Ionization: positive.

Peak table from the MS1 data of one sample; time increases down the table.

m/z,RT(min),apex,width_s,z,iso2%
549.514,17.30,5.8e1,3,-,-
718.716,17.30,5.3e1,9,-,-
629.568,17.30,5.0e1,12,-,-
406.325,17.30,4.8e1,7,-,-
511.502,17.30,3.5e1,16,-,-
470.466,17.30,2.4e1,4,-,-
796.767,17.30,1.9e1,6,-,-
672.644,17.31,7.3e1,7,1,-
666.678,17.31,7.3e1,13,-,-
668.626,17.31,5.5e1,5,-,-
558.500,17.31,5.3e1,14,-,-
721.566,17.31,4.2e1,5,-,-
707.710,17.31,2.9e1,6,-,-
970.690,17.31,1.4e1,6,-,-
508.480,17.32,7.0e1,10,1,-
700.666,17.32,5.9e1,8,-,-
355.277,17.32,5.4e1,10,-,-
498.496,17.32,5.3e1,10,-,-
714.674,17.32,4.4e1,4,-,-
521.480,17.32,4.1e1,10,-,-
698.640,17.32,4.0e1,4,-,-
557.473,17.32,2.8e1,4,-,-
197.974,17.32,2.1e1,10,-,-
551.529,17.33,6.8e1,11,-,-
663.655,17.33,6.6e1,3,-,-
531.372,17.33,4.2e1,6,-,-
599.534,17.33,4.2e1,2,-,-
507.468,17.33,3.5e1,6,-,-
500.517,17.33,3.1e1,7,-,-
741.877,17.33,3.1e1,19,-,-
326.878,17.33,2.7e1,4,-,-
625.508,17.33,2.4e1,4,-,-
688.675,17.34,7.4e1,3,-,-
603.557,17.34,7.0e1,12,-,-
561.514,17.34,5.8e1,11,-,-
549.503,17.34,5.6e1,3,-,-
494.461,17.34,4.4e1,11,-,-
724.675,17.34,2.9e1,4,-,-
393.292,17.34,2.8e1,4,-,-
713.671,17.34,2.4e1,5,-,-
877.849,17.34,1.7e1,9,-,-
397.314,17.34,1.6e1,3,-,-
688.662,17.34,7.4e1,4,-,-
569.570,17.34,6.1e1,5,-,-
675.652,17.34,5.8e1,6,-,-
480.446,17.34,3.6e1,4,-,-
513.524,17.34,2.4e1,6,-,-
486.493,17.34,2.4e1,5,-,-
450.391,17.34,2.1e1,4,-,-
357.260,17.34,2.0e1,4,-,-
634.869,17.35,6.9e1,4,-,-
601.542,17.35,6.6e1,5,-,-
706.717,17.35,6.3e1,8,-,-
611.624,17.35,5.1e1,3,-,-
698.645,17.35,4.7e1,3,-,-
571.481,17.35,3.3e1,4,-,-
667.698,17.35,3.3e1,5,-,-
490.431,17.35,2.6e1,5,-,-
750.524,17.35,2.3e1,5,-,-
103.956,17.35,2.3e1,8,-,-
651.861,17.35,1.3e1,5,-,-
628.572,17.36,7.4e1,3,-,-
563.527,17.36,6.9e1,20,-,-
744.716,17.36,3.7e1,6,-,-
495.475,17.36,2.3e1,5,-,-
716.685,17.37,5.4e1,4,-,-
492.451,17.37,3.8e1,13,-,-
809.854,17.37,2.4e1,7,-,-
666.837,17.37,2.2e1,4,-,-
598.833,17.37,1.8e1,7,-,-
383.298,17.37,1.7e1,3,-,-
577.544,17.38,7.4e1,11,-,-
635.628,17.38,7.3e1,6,-,-
496.478,17.38,5.9e1,4,-,-
772.746,17.38,2.5e1,3,-,-
681.721,17.38,2.1e1,6,-,-
186.144,17.38,2.0e1,9,-,-
945.828,17.38,2.0e1,3,-,-
444.332,17.38,1.9e1,5,-,-
804.797,17.38,1.8e1,3,-,-
640.572,17.39,5.4e1,6,-,-
401.938,17.39,3.7e1,4,-,-
766.725,17.39,3.0e1,5,-,-
751.518,17.39,2.7e1,5,-,-
468.454,17.39,2.5e1,6,-,-
147.931,17.39,1.9e1,6,-,-
642.601,17.39,7.0e1,4,-,-
565.549,17.39,6.8e1,7,-,-
718.715,17.39,5.7e1,4,-,-
561.503,17.39,5.6e1,5,-,-
663.446,17.39,3.5e1,5,-,-
746.725,17.39,3.4e1,5,-,-
505.448,17.39,3.1e1,7,-,-
102.089,17.39,2.2e1,6,-,-
1142.691,17.39,1.4e1,5,-,-
682.636,17.40,5.1e1,6,-,-
480.454,17.40,3.7e1,10,-,-
671.613,17.40,3.6e1,6,-,-
763.526,17.40,3.5e1,3,-,-
732.744,17.40,3.1e1,4,-,-
974.797,17.40,2.9e1,8,-,-
495.459,17.40,2.9e1,3,-,-
575.406,17.40,2.9e1,5,-,-
877.842,17.40,2.6e1,7,-,-
449.379,17.40,1.5e1,4,-,-
589.536,17.41,7.0e1,11,-,-
413.278,17.41,6.6e1,4,-,-
551.523,17.41,6.0e1,6,-,-
703.676,17.41,4.3e1,4,-,-
702.865,17.42,6.9e1,11,-,-
614.557,17.42,6.7e1,7,-,-
615.553,17.42,5.9e1,5,-,-
643.587,17.42,5.2e1,11,-,-
838.829,17.42,5.1e1,13,-,-
542.558,17.42,4.7e1,8,-,-
906.825,17.42,3.7e1,13,-,-
493.451,17.42,2.8e1,4,-,-
515.421,17.42,2.3e1,4,-,-
754.710,17.42,2.1e1,5,-,-
385.283,17.42,2.0e1,3,-,-
599.638,17.42,1.7e1,3,-,-
909.782,17.42,1.4e1,5,-,-
977.806,17.42,1.3e1,3,-,-
520.481,17.43,6.4e1,4,-,-
422.343,17.43,4.4e1,3,-,-
728.705,17.43,4.2e1,6,-,-
756.723,17.43,2.3e1,4,-,-
556.460,17.43,2.2e1,6,-,-
549.515,17.44,6.5e1,18,-,-
677.660,17.44,5.4e1,9,-,-
469.918,17.44,5.0e1,7,-,-
537.916,17.44,4.5e1,9,-,-
541.554,17.44,3.8e1,3,-,-
627.538,17.44,3.6e1,6,-,-
516.452,17.44,3.0e1,5,-,-
136.023,17.44,1.4e1,3,-,-
706.702,17.45,5.6e1,9,-,-
569.579,17.45,5.4e1,8,-,-
496.491,17.45,5.1e1,8,-,-
687.647,17.45,4.6e1,4,-,-
701.659,17.45,4.2e1,5,-,-
654.592,17.45,3.7e1,3,-,-
129.991,17.45,3.3e1,3,-,-
761.735,17.45,1.9e1,4,-,-
617.570,17.45,7.4e1,27,-,-
657.601,17.45,3.8e1,6,-,-
495.468,17.45,3.2e1,3,-,-
393.294,17.45,2.5e1,6,-,-
575.417,17.45,2.3e1,4,-,-
483.461,17.45,2.2e1,6,-,-
565.538,17.46,7.2e1,4,-,-
586.524,17.46,6.7e1,14,-,-
625.627,17.46,5.4e1,4,-,-
698.657,17.46,5.2e1,7,1,-
528.541,17.46,4.3e1,5,-,-
708.513,17.46,3.3e1,5,-,-
870.767,17.46,3.1e1,4,-,-
470.468,17.46,3.1e1,4,-,-
1042.784,17.46,2.6e1,5,-,-
447.905,17.46,1.6e1,5,-,-
704.689,17.47,6.3e1,5,-,-
654.686,17.47,3.2e1,6,-,-
611.510,17.47,3.1e1,6,-,-
760.782,17.47,2.5e1,5,-,-
735.750,17.47,2.2e1,6,-,-
751.504,17.47,1.4e1,4,-,-
496.481,17.48,5.8e1,7,-,-
523.497,17.48,5.1e1,18,-,-
555.564,17.48,4.7e1,5,-,-
712.658,17.48,3.7e1,11,-,-
686.433,17.48,3.4e1,8,-,-
530.829,17.48,2.0e1,4,-,-
569.570,17.49,5.3e1,4,-,-
763.515,17.49,2.9e1,4,-,-
543.565,17.49,2.0e1,5,-,-
464.422,17.49,1.9e1,5,-,-
438.398,17.49,1.9e1,4,-,-
527.424,17.49,1.6e1,5,-,-
534.505,17.50,7.2e1,8,-,-
556.569,17.50,5.5e1,11,-,-
605.902,17.50,4.1e1,7,-,-
509.478,17.50,3.8e1,8,-,-
504.444,17.50,3.2e1,3,-,-
717.688,17.50,3.2e1,4,-,-
294.941,17.50,1.8e1,4,-,-
476.408,17.50,1.6e1,4,-,-
772.744,17.50,1.5e1,4,-,-
631.587,17.50,6.9e1,10,-,-
665.661,17.50,6.3e1,6,-,-
583.593,17.50,6.3e1,10,-,-
702.854,17.50,6.2e1,5,-,-
597.604,17.50,5.6e1,7,-,-
537.522,17.50,5.5e1,4,-,-
399.310,17.50,5.2e1,5,-,-
587.520,17.50,4.6e1,8,-,-
129.988,17.50,4.4e1,25,-,-
533.481,17.50,3.8e1,3,-,-
406.331,17.50,3.7e1,5,-,-
711.651,17.50,2.7e1,4,-,-
938.761,17.50,2.5e1,5,-,-
